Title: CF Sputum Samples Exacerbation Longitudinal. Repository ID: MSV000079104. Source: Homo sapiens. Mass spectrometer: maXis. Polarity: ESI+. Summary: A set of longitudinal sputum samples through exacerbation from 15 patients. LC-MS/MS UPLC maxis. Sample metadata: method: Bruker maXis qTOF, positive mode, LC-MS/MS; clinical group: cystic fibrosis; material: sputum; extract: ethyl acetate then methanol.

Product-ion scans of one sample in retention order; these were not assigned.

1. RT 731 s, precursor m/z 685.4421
685.4341 | 100
226.9496 | 41
239.9740 | 22
265.9836 | 17
265.9609 | 14
628.4241 | 14
329.2428 | 14
469.9322 | 13
203.0074 | 13
379.9188 | 13
540.8754 | 13
362.9324 | 13
546.5213 | 12
150.1314 | 12
338.9443 | 11
681.6250 | 11
158.9756 | 11
683.3412 | 10
216.9287 | 10
412.8466 | 10
325.0599 | 10
447.9004 | 10

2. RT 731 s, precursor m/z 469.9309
129.9896 | 100
467.3084 | 54
200.9531 | 54
226.9558 | 53
132.9608 | 45
467.5193 | 45
158.9630 | 43
197.9734 | 43
301.2080 | 41
196.9734 | 39
164.0848 | 37
222.9110 | 36
352.9656 | 36
437.2201 | 35
198.9531 | 33
224.1012 | 33
247.1375 | 33
130.9900 | 32
201.0132 | 32
386.1938 | 30
421.8603 | 30
400.2985 | 28

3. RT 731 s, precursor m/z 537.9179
200.9523 | 100
158.9621 | 55
129.9889 | 53
197.9752 | 39
226.9512 | 34
265.9623 | 27
371.1756 | 18
315.0801 | 18
230.9292 | 17
449.4095 | 17
535.0684 | 16
255.2945 | 15
421.8603 | 15
287.3208 | 15
282.3114 | 14
323.1467 | 14
254.2906 | 13
293.1423 | 13
535.3170 | 13
299.3009 | 12
283.2911 | 11
372.0734 | 10

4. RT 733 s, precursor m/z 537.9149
200.9538 | 100
129.9890 | 91
226.9493 | 61
197.9797 | 36
282.3130 | 34
128.9502 | 27
130.9900 | 27
268.2997 | 26
440.3802 | 25
350.2042 | 24
199.0401 | 23
121.1046 | 23
282.2790 | 21
109.1503 | 21
243.9410 | 21
254.2823 | 21
230.9303 | 20
422.4736 | 20
216.9258 | 20
265.9711 | 20
150.1263 | 19
158.9646 | 19

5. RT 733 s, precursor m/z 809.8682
150.1282 | 100
226.9527 | 38
158.9654 | 26
336.9304 | 24
265.9605 | 23
404.9217 | 18
294.9411 | 18
472.9124 | 15
151.1310 | 11
466.9127 | 11
270.9794 | 10
430.9141 | 10
292.0291 | 10
737.5340 | 10
401.9408 | 10
469.9257 | 10
806.5493 | 10
269.9877 | 10
472.3470 | 9
776.8290 | 9
200.9534 | 9
211.1116 | 9

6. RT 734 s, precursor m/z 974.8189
362.9287 | 100
430.9190 | 98
226.9533 | 88
566.8899 | 62
498.9018 | 55
702.8807 | 43
567.9045 | 38
499.9181 | 35
294.9476 | 35
634.8839 | 32
971.7532 | 28
433.9222 | 27
431.9212 | 26
908.9029 | 25
469.9298 | 24
770.8359 | 24
906.8340 | 24
417.9086 | 23
313.1612 | 22
527.9064 | 21
647.9155 | 21
719.4535 | 20

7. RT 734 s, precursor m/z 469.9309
129.9892 | 100
200.9536 | 67
266.9680 | 44
239.1160 | 44
226.9554 | 42
329.1633 | 41
341.2124 | 39
265.9633 | 37
299.1529 | 34
371.2600 | 33
407.2368 | 33
158.9644 | 32
140.9628 | 31
331.8951 | 31
401.2667 | 31
197.9702 | 29
285.0650 | 26
467.5494 | 25
385.1894 | 24
235.1320 | 21
368.8519 | 19
404.1902 | 17

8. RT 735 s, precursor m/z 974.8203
362.9295 | 100
498.9036 | 80
430.9175 | 75
566.8976 | 61
226.9514 | 57
634.8866 | 53
702.8745 | 33
769.5961 | 26
567.8963 | 23
129.9874 | 21
745.8048 | 20
294.9408 | 19
310.9464 | 16
432.9153 | 16
499.1579 | 16
635.8969 | 16
683.3360 | 16
388.9836 | 16
704.9118 | 16
852.8257 | 15
521.9058 | 15
932.7999 | 15

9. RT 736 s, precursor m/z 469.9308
129.9891 | 100
265.9663 | 52
158.9619 | 49
468.2942 | 35
99.0253 | 34
197.9802 | 31
200.9533 | 30
130.9900 | 29
207.1027 | 28
267.0656 | 28
433.2218 | 26
312.8831 | 24
347.1865 | 24
216.1087 | 22
287.1049 | 22
286.8824 | 18
467.3127 | 15
314.3457 | 10
270.0367 | 10

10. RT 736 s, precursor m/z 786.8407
184.0732 | 100
226.9494 | 97
362.9278 | 50
200.9578 | 46
446.9075 | 45
270.9832 | 45
725.4983 | 39
536.8633 | 38
158.9721 | 38
378.9080 | 36
514.8914 | 34
375.9377 | 33
417.2945 | 31
216.9228 | 29
311.9282 | 29
729.4920 | 29
414.2752 | 28
447.9019 | 28
122.0944 | 28
336.9327 | 28
150.1288 | 25
379.9238 | 25

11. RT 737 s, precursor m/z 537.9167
200.9553 | 100
197.9782 | 62
226.9523 | 48
158.9658 | 42
254.2875 | 41
282.3275 | 31
129.9913 | 28
283.3204 | 27
268.9357 | 22
249.1502 | 22
265.9661 | 22
336.9272 | 22
207.1027 | 21
310.9323 | 21
131.9964 | 21
169.1869 | 21
298.9154 | 21
130.9672 | 20
242.9225 | 20
132.9837 | 19
393.4356 | 19
475.2928 | 19

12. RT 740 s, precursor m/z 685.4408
685.4442 | 100
226.9534 | 52
373.9337 | 29
231.9385 | 24
434.8970 | 24
600.8349 | 24
615.4997 | 22
683.6343 | 21
549.2202 | 21
150.1263 | 20
200.9582 | 20
674.7789 | 20
527.9018 | 19
620.5115 | 19
644.7987 | 19
158.9651 | 19
325.0671 | 19
352.9095 | 19
387.1057 | 19
619.5545 | 19
682.3531 | 18
683.5684 | 18

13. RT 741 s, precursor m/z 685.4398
685.4395 | 100
226.9568 | 42
158.9675 | 39
150.1298 | 37
362.9417 | 36
200.9581 | 24
298.9429 | 23
405.9125 | 23
336.9357 | 22
447.9130 | 22
293.0400 | 21
325.1604 | 20
230.9273 | 20
682.6026 | 20
671.4949 | 19
219.1415 | 19
165.0857 | 18
394.8896 | 18
512.8568 | 18
265.9630 | 17
227.9568 | 17
276.8456 | 17

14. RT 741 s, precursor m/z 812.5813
150.1285 | 100
226.9527 | 35
200.9529 | 28
336.9282 | 19
362.9289 | 15
265.9682 | 14
404.9146 | 14
401.9439 | 13
810.6104 | 12
184.0712 | 12
469.9359 | 12
430.9178 | 11
135.0041 | 11
472.9192 | 10
677.3922 | 10
406.9583 | 10
151.1474 | 10
270.9832 | 9
498.8968 | 9
132.9906 | 9
439.2365 | 9
582.9063 | 9

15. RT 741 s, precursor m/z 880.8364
226.9533 | 100
469.9333 | 70
566.8899 | 59
609.8807 | 50
608.8921 | 49
362.9337 | 48
605.9034 | 46
741.8782 | 42
634.8865 | 41
158.9719 | 40
540.9065 | 40
402.9428 | 35
676.8665 | 33
813.3763 | 33
197.0823 | 31
217.1072 | 30
472.9102 | 29
268.9455 | 28
610.9211 | 27
812.6329 | 27
744.8567 | 26
404.9277 | 25

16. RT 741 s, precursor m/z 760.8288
226.9516 | 100
352.8953 | 40
184.0749 | 38
200.9607 | 25
691.5858 | 23
437.1951 | 20
362.9273 | 19
420.8890 | 19
341.0250 | 18
284.9151 | 17
697.6808 | 17
185.0862 | 17
221.9256 | 17
186.0813 | 15
265.9629 | 15
282.9655 | 14
418.9141 | 14
469.9408 | 14
472.9186 | 14
694.0112 | 14
158.9611 | 14
164.0109 | 14

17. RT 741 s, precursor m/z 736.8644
226.9570 | 100
566.9084 | 66
430.9186 | 64
381.3134 | 62
667.5305 | 59
362.9290 | 47
265.9706 | 44
728.8417 | 44
466.2206 | 42
733.5560 | 39
353.2835 | 36
668.5363 | 36
200.9540 | 33
702.8683 | 32
150.1288 | 30
734.5992 | 30
270.9729 | 29
600.8349 | 29
330.9821 | 28
498.9134 | 28
572.3404 | 28
395.0795 | 27

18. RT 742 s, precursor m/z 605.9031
200.9539 | 100
265.9674 | 76
226.9542 | 71
603.4025 | 24
435.2540 | 24
469.3801 | 22
129.9879 | 20
603.6530 | 19
392.9384 | 18
520.5927 | 18
603.4644 | 18
371.2178 | 18
521.5740 | 17
336.9297 | 17
563.3865 | 17
541.4541 | 16
330.2402 | 16
158.9663 | 16
399.1645 | 16
197.9819 | 15
242.9225 | 15
282.3277 | 15

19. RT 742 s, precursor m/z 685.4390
685.4410 | 100
226.9530 | 51
294.9476 | 40
150.1288 | 31
434.8928 | 29
227.9669 | 28
683.7210 | 28
218.9225 | 27
683.3568 | 26
430.9176 | 26
200.9539 | 25
158.9649 | 24
542.4873 | 23
209.0836 | 23
243.9410 | 22
592.8611 | 22
650.8113 | 22
378.9032 | 22
329.2500 | 21
366.8937 | 20
395.2180 | 20
438.8487 | 20

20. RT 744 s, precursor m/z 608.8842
200.9535 | 100
265.9684 | 23
197.9836 | 21
158.9642 | 19
135.0041 | 17
132.9975 | 17
226.9524 | 16
270.9799 | 16
129.9881 | 16
336.9274 | 16
180.0524 | 13
337.9343 | 12
606.4039 | 12
268.9455 | 11
282.3163 | 11
420.8512 | 11
341.1977 | 11
272.0977 | 10
592.6140 | 10
524.3411 | 10
232.9155 | 9
339.3474 | 9

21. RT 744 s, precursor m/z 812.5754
150.1288 | 100
226.9540 | 51
184.0750 | 34
265.9693 | 31
336.9224 | 29
401.9412 | 26
469.9339 | 23
185.0808 | 17
135.1043 | 15
404.9188 | 15
472.9073 | 13
570.8701 | 13
200.9539 | 12
270.9821 | 12
498.9074 | 11
362.9294 | 11
367.1834 | 10
427.9647 | 10
207.9964 | 10
406.9614 | 10
129.9863 | 10
424.8741 | 9

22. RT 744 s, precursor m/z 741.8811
226.9536 | 100
265.9615 | 67
336.9340 | 47
404.9097 | 38
362.9384 | 26
469.9341 | 21
570.8749 | 21
401.9442 | 19
739.4810 | 18
129.9898 | 18
722.1304 | 17
98.9223 | 17
673.5903 | 17
739.5513 | 17
140.9628 | 16
266.9778 | 16
235.0069 | 16
329.2500 | 16
598.8218 | 15
529.2699 | 15
673.9158 | 15
242.9194 | 15

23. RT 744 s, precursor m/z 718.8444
226.9571 | 100
158.9668 | 83
378.9200 | 40
150.1337 | 34
195.1092 | 32
376.9146 | 31
462.8448 | 30
135.0064 | 28
175.9474 | 28
465.2285 | 27
277.1736 | 27
227.9591 | 26
629.5821 | 26
242.9229 | 26
129.9874 | 25
362.9255 | 25
120.9908 | 25
244.9798 | 25
462.8919 | 24
311.9423 | 23
648.5635 | 23
265.9786 | 23

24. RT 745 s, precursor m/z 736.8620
226.9545 | 100
430.9089 | 28
362.9284 | 23
364.9331 | 21
702.8698 | 21
361.2810 | 20
733.5021 | 20
419.9616 | 19
460.9475 | 19
634.9266 | 18
667.4578 | 18
158.9643 | 18
265.9689 | 17
270.9893 | 17
530.8798 | 17
562.8434 | 17
333.9468 | 17
352.8946 | 17
447.8961 | 17
626.8585 | 16
396.9449 | 16
444.9316 | 15

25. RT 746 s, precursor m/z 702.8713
226.9539 | 100
362.9294 | 28
294.9413 | 16
430.9195 | 12
227.9545 | 10
158.9645 | 9
184.0736 | 7
295.9488 | 6
228.9566 | 5
435.1709 | 5
635.9048 | 4
632.5718 | 4

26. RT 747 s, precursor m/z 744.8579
472.8993 | 100
336.9279 | 54
401.9475 | 54
469.9265 | 51
430.9127 | 50
404.9311 | 49
226.9550 | 48
200.9521 | 48
540.8918 | 44
742.5992 | 44
541.9009 | 36
294.9461 | 34
206.1129 | 34
134.9995 | 32
184.0723 | 31
158.9630 | 30
714.8966 | 29
433.2798 | 29
227.9609 | 27
562.9756 | 27
498.9179 | 27
362.9221 | 26

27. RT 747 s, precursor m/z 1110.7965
226.9547 | 100
566.8875 | 42
770.8471 | 42
838.8433 | 41
159.9683 | 35
265.9655 | 33
702.8659 | 31
864.8477 | 31
227.9609 | 30
498.9027 | 30
634.9269 | 28
896.8173 | 28
954.7844 | 26
994.7150 | 26
1020.6766 | 26
430.9262 | 26
228.9596 | 25
995.7287 | 25
1050.7402 | 25
570.3805 | 23
703.9082 | 23
362.9398 | 22

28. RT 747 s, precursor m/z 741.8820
265.9649 | 100
336.9279 | 70
226.9555 | 50
200.9544 | 40
401.9448 | 34
430.9245 | 27
404.9220 | 27
135.0064 | 26
239.9692 | 25
255.7812 | 23
466.2464 | 22
228.9566 | 21
469.9235 | 21
312.1759 | 19
266.9680 | 19
570.8796 | 18
383.3051 | 18
330.2583 | 18
373.2413 | 18
676.5844 | 18
524.8745 | 17
683.5049 | 17

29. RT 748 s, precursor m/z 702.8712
226.9540 | 100
362.9320 | 29
294.9405 | 11
430.9203 | 10
158.9632 | 6
502.8946 | 5

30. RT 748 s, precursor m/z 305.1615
305.1576 | 100
212.2422 | 58
122.0966 | 37
213.2394 | 34
92.0602 | 32
303.1754 | 29
91.0528 | 28
289.1488 | 23
291.1930 | 23
227.1263 | 19
263.9589 | 17
292.1889 | 14

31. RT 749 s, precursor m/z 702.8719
226.9536 | 100
362.9289 | 20
430.9159 | 12
294.9467 | 10
158.9636 | 10
431.9250 | 7
339.2933 | 6
227.9571 | 5
567.8878 | 5
397.0083 | 5
356.0759 | 5
228.9545 | 4
591.5051 | 4
393.2343 | 4
215.8075 | 4
700.7225 | 4
671.4639 | 4

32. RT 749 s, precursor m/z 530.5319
530.5314 | 100
226.9545 | 54
362.9226 | 31
123.0352 | 27
261.0729 | 25
123.1169 | 24
403.2505 | 24
216.9258 | 22
356.8574 | 22
357.1319 | 22
230.9364 | 21
345.1721 | 21
527.4309 | 21
233.0765 | 21
469.3887 | 21
174.9378 | 20
197.1550 | 20
329.2500 | 19
325.1245 | 18
260.0898 | 17
525.0568 | 17
200.9568 | 14

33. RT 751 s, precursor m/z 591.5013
591.5021 | 100
158.9617 | 85
589.4497 | 66
554.3673 | 56
262.1899 | 54
437.1452 | 46
588.5444 | 45
134.1130 | 44
406.8995 | 40
238.2551 | 38
226.9511 | 37
362.9234 | 37
385.1698 | 37
589.4003 | 37
237.1045 | 34
265.9544 | 34
401.2667 | 34
474.8893 | 34
135.0018 | 33
325.2824 | 33
502.8821 | 33
216.9345 | 32

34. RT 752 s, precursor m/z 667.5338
667.5320 | 100
226.9525 | 31
430.9271 | 23
665.4352 | 20
362.9328 | 18
200.9483 | 16
431.9180 | 16
298.9739 | 15
531.5416 | 15
311.3023 | 15
283.2714 | 15
263.1608 | 14
265.9653 | 13
177.0526 | 13
326.9141 | 13
412.8627 | 13
227.9549 | 13
516.8577 | 13
354.8851 | 12
245.1921 | 12
466.8998 | 12
217.0108 | 12

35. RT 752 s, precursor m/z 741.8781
226.9506 | 100
336.9255 | 77
265.9623 | 56
200.9548 | 49
266.9633 | 41
158.9670 | 26
401.0036 | 26
608.8914 | 26
271.9843 | 26
136.1071 | 25
150.1239 | 24
197.9690 | 24
333.9473 | 24
738.7722 | 24
404.9113 | 24
242.9256 | 23
338.9736 | 22
665.7415 | 22
401.9376 | 22
739.8058 | 22
528.8350 | 21
465.2242 | 21

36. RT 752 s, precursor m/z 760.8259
226.9524 | 100
216.9282 | 37
265.9674 | 28
200.9558 | 27
420.8822 | 25
352.8932 | 24
249.1596 | 24
336.9174 | 24
158.9649 | 22
350.9122 | 16
354.0471 | 15
294.9363 | 15
354.8846 | 15
284.9062 | 14
294.8246 | 14
353.9310 | 14
312.8690 | 14
381.0524 | 14
253.1082 | 14
270.9860 | 14
566.9066 | 13
175.0299 | 13

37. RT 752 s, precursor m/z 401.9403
129.9880 | 100
355.2051 | 50
151.1302 | 44
144.0896 | 41
216.1233 | 39
283.2668 | 35
362.9171 | 33
235.0923 | 32
198.9980 | 31
250.1659 | 30
265.9672 | 30
177.0261 | 30
239.0883 | 22
340.3637 | 20
231.1209 | 19
399.3195 | 18

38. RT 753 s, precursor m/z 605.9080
200.9539 | 100
265.9662 | 30
226.9534 | 22
250.1659 | 19
282.3277 | 19
129.9884 | 18
267.1274 | 18
506.5708 | 17
124.0949 | 16
158.9655 | 15
268.2997 | 15
135.0087 | 14
430.9135 | 14
197.9754 | 14
221.9819 | 13
313.0027 | 13
235.1320 | 13
563.4290 | 13
284.2994 | 12
160.9742 | 12
602.5630 | 12
520.5972 | 11

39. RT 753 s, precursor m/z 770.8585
226.9530 | 100
430.9162 | 56
362.9280 | 41
294.9362 | 25
158.9627 | 23
363.9333 | 13
455.5054 | 9
295.9396 | 8
498.9190 | 8
90.9921 | 8
431.9044 | 7
432.9236 | 7
768.5821 | 7
106.9509 | 6
184.0757 | 6
239.9723 | 6
296.9436 | 6
459.1443 | 6
727.4692 | 6
747.5124 | 6
345.2720 | 6
768.8730 | 6

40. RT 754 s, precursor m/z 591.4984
591.5003 | 100
226.9519 | 40
536.8930 | 34
275.1297 | 31
410.9724 | 31
200.9540 | 30
362.9360 | 25
342.9424 | 24
470.8602 | 24
158.9636 | 23
249.2193 | 23
320.8718 | 23
150.1263 | 22
299.2562 | 21
162.9447 | 21
230.9303 | 20
379.2364 | 20
392.8476 | 20
503.3240 | 20
543.8881 | 20
588.5706 | 20
588.8073 | 20

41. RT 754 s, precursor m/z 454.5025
454.5020 | 100
254.2921 | 27
436.4887 | 25
226.2509 | 25
437.5001 | 17
298.2620 | 17
281.1505 | 16
137.0118 | 16
258.2765 | 14
227.2652 | 14
120.9864 | 13
203.9073 | 12
186.2143 | 12
268.3127 | 12
296.3266 | 12
413.2579 | 12
158.9680 | 11
391.2792 | 11
452.2322 | 11
123.0441 | 10
301.1389 | 10
385.1895 | 10

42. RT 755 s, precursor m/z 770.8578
226.9519 | 100
362.9276 | 43
430.9194 | 39
294.9396 | 26
499.8919 | 10
184.0735 | 9
158.9672 | 9
228.9585 | 9
150.1337 | 7
498.9178 | 6
175.0326 | 5
89.1148 | 5
434.2415 | 5
363.9309 | 5
354.8864 | 5
182.0259 | 5
270.9827 | 5
566.8983 | 5
431.9132 | 5
463.9073 | 4
311.9333 | 4
487.2863 | 4

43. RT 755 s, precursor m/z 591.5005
591.5084 | 100
226.9539 | 90
255.1260 | 61
298.9189 | 53
276.9402 | 47
517.2877 | 44
341.0801 | 43
351.0277 | 42
270.9762 | 41
346.8751 | 39
284.1317 | 38
385.1933 | 38
434.9426 | 38
530.5573 | 37
369.8884 | 36
453.3248 | 36
181.9507 | 35
373.1683 | 34
397.2026 | 34
133.9817 | 33
588.5630 | 33
271.7925 | 31

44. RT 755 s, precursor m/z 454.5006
454.5001 | 100
226.2569 | 41
436.4834 | 29
258.2827 | 28
198.2211 | 21
200.9540 | 20
286.3225 | 20
338.3729 | 19
317.2387 | 17
438.3152 | 16
230.2459 | 16
254.2856 | 16
231.2510 | 15
240.2714 | 15
202.2114 | 15
162.9498 | 14
329.2356 | 13
387.1957 | 12
285.0281 | 11
328.1243 | 11
212.2408 | 11
232.9732 | 11

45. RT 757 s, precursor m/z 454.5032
454.5042 | 100
226.2569 | 21
254.2847 | 16
282.3155 | 15
437.4937 | 10
161.0954 | 10
282.3431 | 10
436.4977 | 10
317.0544 | 9
258.2825 | 9
301.1378 | 9
123.0454 | 9
272.9191 | 9
286.3097 | 9
230.2413 | 9
162.9422 | 8
283.3204 | 8
227.2595 | 8
349.1733 | 7
452.3127 | 7
198.2379 | 6
387.2545 | 5

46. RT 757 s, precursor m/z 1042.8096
634.8757 | 100
702.8715 | 88
770.8594 | 81
430.9153 | 71
226.9561 | 49
566.8967 | 49
530.5397 | 48
362.9265 | 42
567.9036 | 38
498.9522 | 32
459.9165 | 26
499.0334 | 26
497.2212 | 25
498.9022 | 25
234.9031 | 24
422.9073 | 24
466.9987 | 24
111.0758 | 23
265.9562 | 23
542.9510 | 23
227.9519 | 22
136.0049 | 22

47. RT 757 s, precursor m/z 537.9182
226.9554 | 100
129.9883 | 80
282.3190 | 43
197.9697 | 41
200.9543 | 37
158.9635 | 33
265.9663 | 31
193.0906 | 24
270.0400 | 22
535.4747 | 22
466.8654 | 20
278.1452 | 20
329.1742 | 20
520.5836 | 20
181.1248 | 19
332.2143 | 19
128.9548 | 19
221.9750 | 18
535.6256 | 18
284.2961 | 17
312.3236 | 17
471.3181 | 17

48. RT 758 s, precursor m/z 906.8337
430.9177 | 100
226.9541 | 87
362.9277 | 68
498.9108 | 37
566.8911 | 21
634.8693 | 21
294.9374 | 18
431.9196 | 15
702.8623 | 13
634.9076 | 13
106.9471 | 12
265.9674 | 12
227.9629 | 12
730.3416 | 11
903.7322 | 11
135.0016 | 11
400.2069 | 11
514.8914 | 11
568.9886 | 10
503.0874 | 10
542.9464 | 10
446.8858 | 10

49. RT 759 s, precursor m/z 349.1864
349.1884 | 100
129.9851 | 50
240.0586 | 48
323.2469 | 48
347.2487 | 47
230.0571 | 43
249.1093 | 37
289.1454 | 37
294.1245 | 37
332.1526 | 35
248.1365 | 30
294.3327 | 28
130.9877 | 19
347.1828 | 17

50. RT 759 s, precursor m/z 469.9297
129.9887 | 100
158.9667 | 28
330.1751 | 21
468.2339 | 18
372.1694 | 17
116.0553 | 16
251.0859 | 16
126.9781 | 16
197.9774 | 16
226.9569 | 16
291.1930 | 16
172.1378 | 15
200.9511 | 15
337.1513 | 15
467.4970 | 14
399.2917 | 13
219.0296 | 12
399.2122 | 12
159.9708 | 11
123.0396 | 11
233.0705 | 11
243.9534 | 10

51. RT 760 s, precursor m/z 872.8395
226.9526 | 100
294.9408 | 46
566.9070 | 38
362.9390 | 37
158.9630 | 30
746.8705 | 29
627.6261 | 29
242.9318 | 28
256.9635 | 28
365.1574 | 28
469.9279 | 28
304.9742 | 28
870.6443 | 28
438.1819 | 27
498.9118 | 27
809.5892 | 26
227.9532 | 26
365.1841 | 26
472.9190 | 26
248.9240 | 25
271.9861 | 25
381.3088 | 25

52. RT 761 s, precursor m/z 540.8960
200.9541 | 100
158.9677 | 70
135.0033 | 59
226.9541 | 47
129.9879 | 44
265.9718 | 33
457.3380 | 29
132.9837 | 25
205.0884 | 23
162.9450 | 23
267.0721 | 22
268.9618 | 22
227.1263 | 21
406.8875 | 21
483.5110 | 21
270.9853 | 21
283.2903 | 21
202.9933 | 20
135.1082 | 20
197.9718 | 20
441.1573 | 20
140.9557 | 19

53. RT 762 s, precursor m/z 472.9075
200.9550 | 100
129.9897 | 59
209.1210 | 38
134.0185 | 37
135.0065 | 35
265.9642 | 32
266.9713 | 32
228.1593 | 31
270.9860 | 31
302.0583 | 30
132.9837 | 29
309.1836 | 29
162.9396 | 27
471.3188 | 25
331.2138 | 24
470.3766 | 23
198.9755 | 23
201.9511 | 23
227.0304 | 23
413.3967 | 22
361.2130 | 21
349.1844 | 19

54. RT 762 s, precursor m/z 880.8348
226.9544 | 100
566.8970 | 72
608.8836 | 66
537.9035 | 56
265.9630 | 50
540.8783 | 46
498.9112 | 41
646.8065 | 38
744.8506 | 38
745.8588 | 37
676.8804 | 36
605.9036 | 33
430.9132 | 33
200.9596 | 32
751.8281 | 32
409.1427 | 31
158.9731 | 31
242.9225 | 31
610.9410 | 31
362.9308 | 30
134.9856 | 29
217.1061 | 29

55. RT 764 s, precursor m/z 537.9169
200.9531 | 100
129.9879 | 65
197.9802 | 39
535.3376 | 25
158.9580 | 23
254.2843 | 23
268.0520 | 23
282.3072 | 22
294.9510 | 22
297.1426 | 22
265.9609 | 21
135.0064 | 20
504.8343 | 20
173.1236 | 20
227.9562 | 20
535.5359 | 19
282.2761 | 19
226.9554 | 18
331.8915 | 18
469.3154 | 18
230.9273 | 18
423.3208 | 18

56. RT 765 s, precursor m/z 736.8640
226.9527 | 100
394.8839 | 31
381.2972 | 25
258.1676 | 23
430.9217 | 23
184.0750 | 22
362.9275 | 21
460.9457 | 21
634.8739 | 21
566.8928 | 20
404.9187 | 19
464.9124 | 19
692.8110 | 19
294.9448 | 19
228.9533 | 18
734.7963 | 18
227.9609 | 17
270.9827 | 17
472.9088 | 17
343.9198 | 16
599.9425 | 16
570.8939 | 15

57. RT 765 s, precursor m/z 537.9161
200.9541 | 100
129.9902 | 68
226.9544 | 53
158.9653 | 44
265.9640 | 44
282.3153 | 35
197.9709 | 27
497.2656 | 26
132.9837 | 25
335.1991 | 24
435.2332 | 23
495.3059 | 23
286.3146 | 22
366.8899 | 22
254.2886 | 22
410.2545 | 20
469.3413 | 20
195.1008 | 20
536.3766 | 19
221.9730 | 18
242.2839 | 18
270.3246 | 17

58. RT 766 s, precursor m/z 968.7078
226.9524 | 100
968.7178 | 42
430.9143 | 37
129.9919 | 28
362.9312 | 27
488.8779 | 27
566.8923 | 26
796.4489 | 25
200.9766 | 23
692.8410 | 23
242.9225 | 23
284.9911 | 23
310.9007 | 23
624.8727 | 23
406.9718 | 22
352.9087 | 22
422.8774 | 22
227.9549 | 21
246.0405 | 21
448.9624 | 21
812.8713 | 21
421.8971 | 20

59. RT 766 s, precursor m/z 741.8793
336.9265 | 100
226.9539 | 92
265.9663 | 89
200.9538 | 40
333.9516 | 35
404.9147 | 34
270.9721 | 29
132.9883 | 27
158.9666 | 26
502.8865 | 26
239.9630 | 26
472.9035 | 24
406.9477 | 22
283.1195 | 21
320.1841 | 21
558.1176 | 21
524.8835 | 20
559.4631 | 19
739.6813 | 19
249.1659 | 19
266.9748 | 19
268.9716 | 18

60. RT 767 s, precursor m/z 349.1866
349.1853 | 100
244.1089 | 21
158.9731 | 20
145.9590 | 17
332.2143 | 12
273.1394 | 5
